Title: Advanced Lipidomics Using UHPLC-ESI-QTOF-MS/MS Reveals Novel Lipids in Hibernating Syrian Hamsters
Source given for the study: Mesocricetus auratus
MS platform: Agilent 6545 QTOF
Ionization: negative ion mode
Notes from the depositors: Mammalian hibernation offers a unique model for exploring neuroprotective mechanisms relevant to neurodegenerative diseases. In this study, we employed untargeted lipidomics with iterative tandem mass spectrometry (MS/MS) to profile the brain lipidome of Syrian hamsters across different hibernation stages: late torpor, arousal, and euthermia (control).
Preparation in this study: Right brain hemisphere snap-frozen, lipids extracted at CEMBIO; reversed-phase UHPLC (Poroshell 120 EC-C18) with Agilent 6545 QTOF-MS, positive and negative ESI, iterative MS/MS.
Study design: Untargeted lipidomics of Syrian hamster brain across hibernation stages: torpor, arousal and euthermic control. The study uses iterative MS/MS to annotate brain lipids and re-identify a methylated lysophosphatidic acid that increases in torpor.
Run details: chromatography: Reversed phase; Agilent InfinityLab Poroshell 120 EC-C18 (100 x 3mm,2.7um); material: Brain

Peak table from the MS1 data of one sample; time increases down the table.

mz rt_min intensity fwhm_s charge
126.058 5.09 6.1e2 46 -
433.331 5.09 5.9e2 10 -
519.347 5.10 1.5e3 37 -
758.533 5.10 9.3e2 10 -
822.542 5.10 6.7e2 20 -
102.965 5.12 7.9e2 16 -
113.023 5.12 5.1e2 14 -
828.619 5.14 8.5e2 5 1
576.499 5.14 6.8e2 12 -
753.502 5.14 5.6e2 9 -
662.515 5.14 1.1e3 5 1
561.415 5.14 7.0e2 3 -
612.475 5.14 8.3e2 6 1
690.492 5.14 7.3e2 7 -
146.968 5.14 4.9e2 7 -
405.285 5.16 5.3e2 41 -
639.494 5.17 2.1e3 6 1
519.280 5.17 1.3e3 72 -
748.513 5.17 7.6e2 17 -
537.379 5.17 6.2e2 4 -
875.463 5.17 5.9e2 8 -
1014.586 5.17 1.6e3 5 1
934.590 5.17 7.6e2 4 -
932.583 5.19 3.1e3 13 -
916.588 5.19 2.6e3 8 1
998.590 5.19 1.1e3 8 1
771.483 5.19 6.3e2 9 -
1080.593 5.19 5.9e2 7 1
287.993 5.19 5.4e2 27 -
461.362 5.20 9.5e2 6 1
1096.589 5.20 7.8e2 14 -
520.350 5.20 6.6e2 28 -
938.569 5.20 5.2e2 8 -
79.965 5.21 8.1e2 9 -
876.592 5.21 7.6e2 16 1
393.317 5.21 5.8e2 18 -
902.602 5.21 1.4e3 6 1
513.335 5.22 3.4e3 4 1
997.012 5.22 7.7e2 79 -
922.627 5.22 7.3e2 6 1
820.532 5.22 5.9e2 21 1
199.170 5.24 5.3e2 41 -
117.019 5.24 5.1e2 8 -
1063.027 5.25 5.0e2 6 -
126.058 5.25 4.9e2 5 -
425.363 5.27 2.4e3 39 -
749.518 5.27 9.9e2 28 1
701.475 5.27 7.2e2 3 -
110.007 5.27 5.3e2 8 -
732.517 5.27 9.5e2 7 -
1064.030 5.27 5.0e2 7 2
185.154 5.28 5.0e2 15 -
1516.835 5.28 5.0e2 4 1
860.599 5.28 9.8e2 10 1
774.528 5.29 1.0e3 15 1
914.572 5.29 9.7e2 10 1
996.576 5.29 5.3e2 9 -
102.975 5.29 5.1e2 7 -
733.521 5.30 5.9e2 7 -
154.947 5.30 5.3e2 27 -
167.976 5.30 5.7e2 9 -
517.298 5.31 1.1e3 7 -
471.280 5.33 7.9e2 25 -
397.367 5.33 5.5e2 22 -
168.972 5.33 1.4e3 12 -
833.573 5.34 1.8e3 9 -
917.538 5.34 7.8e2 4 -
485.362 5.34 8.4e2 5 -
338.307 5.34 6.2e2 4 -
182.970 5.34 5.7e2 15 -
939.488 5.35 9.3e2 5 -
101.061 5.35 5.1e2 17 -
1020.487 5.36 5.1e2 5 -
938.484 5.36 2.0e3 4 2
949.475 5.36 7.1e2 5 2
802.523 5.36 5.6e2 22 -
337.235 5.37 4.9e2 13 -
459.367 5.38 7.3e2 3 -
758.533 5.39 1.6e3 11 1
983.020 5.39 9.6e2 3 -
755.513 5.39 6.5e2 21 -
707.509 5.39 6.2e2 5 -
178.945 5.39 5.6e2 5 -
794.511 5.40 7.9e2 3 -
131.034 5.40 9.4e2 12 -
482.298 5.40 7.8e2 32 -
171.066 5.41 9.6e2 28 -
657.431 5.41 7.7e2 4 -
754.508 5.41 1.0e3 13 -
1040.482 5.41 8.2e2 10 2
421.298 5.41 6.9e2 24 -
634.409 5.41 6.2e2 6 1
571.414 5.42 1.3e3 5 -
999.481 5.44 1.7e3 10 2
929.974 5.44 1.1e3 5 -
1000.985 5.44 6.3e2 11 -
1542.850 5.44 6.1e2 6 1
117.019 5.44 5.3e2 18 -
426.366 5.44 7.9e2 38 -
1062.466 5.44 6.1e2 9 2
